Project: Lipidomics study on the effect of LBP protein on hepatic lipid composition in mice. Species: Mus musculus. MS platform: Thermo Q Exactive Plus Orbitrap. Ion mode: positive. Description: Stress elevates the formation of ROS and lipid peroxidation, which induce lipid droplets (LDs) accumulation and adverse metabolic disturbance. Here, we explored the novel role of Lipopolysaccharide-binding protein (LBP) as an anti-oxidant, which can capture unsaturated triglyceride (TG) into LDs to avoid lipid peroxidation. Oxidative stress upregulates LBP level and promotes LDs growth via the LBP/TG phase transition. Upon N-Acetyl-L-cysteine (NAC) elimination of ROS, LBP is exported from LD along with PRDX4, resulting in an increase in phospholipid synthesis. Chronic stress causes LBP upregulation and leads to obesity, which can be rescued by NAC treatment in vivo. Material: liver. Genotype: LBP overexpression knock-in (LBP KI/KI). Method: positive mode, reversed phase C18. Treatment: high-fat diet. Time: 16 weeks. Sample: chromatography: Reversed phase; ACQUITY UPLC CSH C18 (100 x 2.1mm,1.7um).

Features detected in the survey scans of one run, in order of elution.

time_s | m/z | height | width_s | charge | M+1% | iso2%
1108 | 898.789 | 9.6e5 | 6 | 1 | 62 | -
1108 | 1113.058 | 7.8e5 | 10 | 1 | 82 | -
1108 | 282.280 | 6.5e5 | 134 | - | - | -
1108 | 926.820 | 5.1e5 | 6 | - | - | -
1108 | 928.836 | 4.8e5 | 6 | - | - | -
1108 | 924.805 | 4.7e5 | 6 | 1 | 74 | -
1108 | 922.791 | 4.4e5 | 6 | - | - | -
1108 | 862.789 | 1.6e5 | 15 | - | - | -
1108 | 263.165 | 1.0e5 | 117 | - | - | -
1108 | 827.714 | 7.8e4 | 13 | - | - | -
1110 | 1087.042 | 4.8e5 | 6 | 1 | 87 | -
1110 | 584.528 | 1.0e5 | 105 | - | - | -
1110 | 277.181 | 8.6e4 | 60 | - | - | -
1111 | 265.145 | 8.1e4 | 71 | - | - | -
1113 | 1197.152 | 1.9e5 | 6 | - | - | -
1113 | 341.234 | 1.4e5 | 117 | - | - | -
1113 | 341.270 | 1.2e5 | 117 | - | - | -
1113 | 399.349 | 1.0e5 | 115 | - | - | -
1113 | 316.213 | 8.4e4 | 20 | - | - | -
1113 | 760.224 | 8.3e4 | 103 | - | - | -
1114 | 1153.089 | 1.3e6 | 6 | 1 | 88 | 52
1114 | 1132.029 | 1.1e6 | 6 | 1 | 88 | -
1114 | 1185.152 | 2.8e5 | 4 | - | - | -
1114 | 1179.102 | 2.1e5 | 7 | 1 | 91 | -
1114 | 483.370 | 1.6e5 | 117 | - | - | -
1114 | 474.381 | 1.3e5 | 118 | - | - | -
1114 | 441.374 | 1.3e5 | 75 | - | - | -
1114 | 257.139 | 1.3e5 | 117 | - | - | -
1114 | 283.176 | 8.5e4 | 21 | - | - | -
1114 | 207.103 | 7.7e4 | 8 | - | - | -
1115 | 227.129 | 3.0e5 | 121 | - | - | -
1115 | 488.397 | 2.4e5 | 120 | - | - | -
1115 | 532.387 | 1.3e5 | 118 | - | - | -
1115 | 241.223 | 1.2e5 | 98 | - | - | -
1115 | 546.439 | 1.0e5 | 106 | - | - | -
1115 | 611.548 | 9.1e4 | 68 | - | - | -
1115 | 247.170 | 8.3e4 | 103 | - | - | -
1115 | 310.312 | 7.8e4 | 29 | - | - | -
1117 | 530.408 | 1.0e5 | 67 | - | - | -
1117 | 254.249 | 8.5e4 | 106 | - | - | -
1117 | 980.283 | 7.9e4 | 14 | - | - | -
1118 | 1141.090 | 4.5e5 | 10 | - | - | -
1120 | 323.187 | 8.4e4 | 27 | - | - | -
1120 | 427.380 | 8.3e4 | 67 | - | - | -
1121 | 1155.105 | 2.2e6 | 7 | 1 | 89 | 38
1121 | 764.578 | 5.8e5 | 120 | - | - | -
1121 | 1160.060 | 5.1e5 | 8 | - | - | -
1121 | 366.200 | 2.0e5 | 117 | - | - | -
1121 | 239.150 | 9.5e4 | 94 | - | - | -
1121 | 1055.304 | 8.1e4 | 60 | - | - | -
1122 | 1129.089 | 1.9e6 | 6 | 1 | 83 | -
1122 | 1181.120 | 6.6e5 | 6 | 1 | 78 | -
1122 | 688.595 | 9.1e4 | 25 | - | - | -
1122 | 261.133 | 8.3e4 | 42 | - | - | -
1122 | 455.339 | 7.8e4 | 39 | - | - | -
1124 | 301.548 | 1.2e5 | 25 | - | - | -
1124 | 235.170 | 1.2e5 | 115 | - | - | -
1124 | 462.345 | 7.9e4 | 15 | - | - | -
1125 | 213.149 | 1.0e5 | 108 | - | - | -
1125 | 385.349 | 7.8e4 | 15 | - | - | -
1126 | 379.015 | 9.6e4 | 109 | - | - | -
1126 | 233.155 | 7.9e4 | 43 | - | - | -
1129 | 584.476 | 1.2e5 | 114 | - | - | -
1129 | 208.134 | 8.1e4 | 56 | - | - | -
1129 | 283.176 | 8.1e4 | 14 | - | - | -
1131 | 1183.137 | 9.3e5 | 6 | 1 | 90 | 44
1131 | 1157.121 | 7.3e5 | 6 | 1 | 91 | -
1131 | 317.146 | 4.5e5 | 114 | - | - | -
1131 | 1209.153 | 3.2e5 | 6 | - | - | -
1131 | 765.581 | 2.9e5 | 118 | - | - | -
1131 | 455.390 | 2.8e5 | 84 | 1 | 26 | -
1131 | 751.565 | 2.0e5 | 104 | - | - | -
1131 | 261.222 | 1.5e5 | 117 | - | - | -
1131 | 615.578 | 1.1e5 | 75 | - | - | -
1131 | 440.412 | 8.7e4 | 27 | - | - | -
1132 | 239.202 | 1.2e5 | 115 | - | - | -
1132 | 896.859 | 1.0e5 | 74 | - | - | -
1132 | 658.514 | 9.5e4 | 88 | - | - | -
1132 | 439.216 | 8.0e4 | 6 | - | - | -
1134 | 492.407 | 1.0e5 | 106 | - | - | -
1135 | 239.226 | 3.7e5 | 106 | - | - | -
1136 | 469.407 | 2.3e5 | 102 | - | - | -
1136 | 221.155 | 1.0e5 | 115 | - | - | -
1136 | 312.263 | 8.6e4 | 70 | - | - | -
1138 | 280.073 | 9.5e4 | 82 | - | - | -
1138 | 323.187 | 9.3e4 | 29 | - | - | -
1138 | 282.252 | 7.9e4 | 49 | - | - | -
1139 | 1211.167 | 3.8e5 | 8 | - | - | -
1139 | 217.196 | 1.6e5 | 117 | - | - | -
1139 | 264.197 | 7.8e4 | 53 | - | - | -
1140 | 244.192 | 8.2e4 | 57 | - | - | -
1140 | 249.150 | 8.0e4 | 49 | - | - | -
1142 | 301.543 | 1.2e5 | 19 | - | - | -
1142 | 263.202 | 1.1e5 | 105 | - | - | -
1142 | 327.291 | 1.0e5 | 106 | - | - | -
1143 | 385.296 | 1.1e5 | 105 | - | - | -
1145 | 312.226 | 8.8e4 | 53 | - | - | -
1145 | 642.570 | 8.6e4 | 67 | - | - | -
1146 | 295.958 | 2.6e5 | 117 | - | - | -
1146 | 223.170 | 1.6e5 | 117 | - | - | -
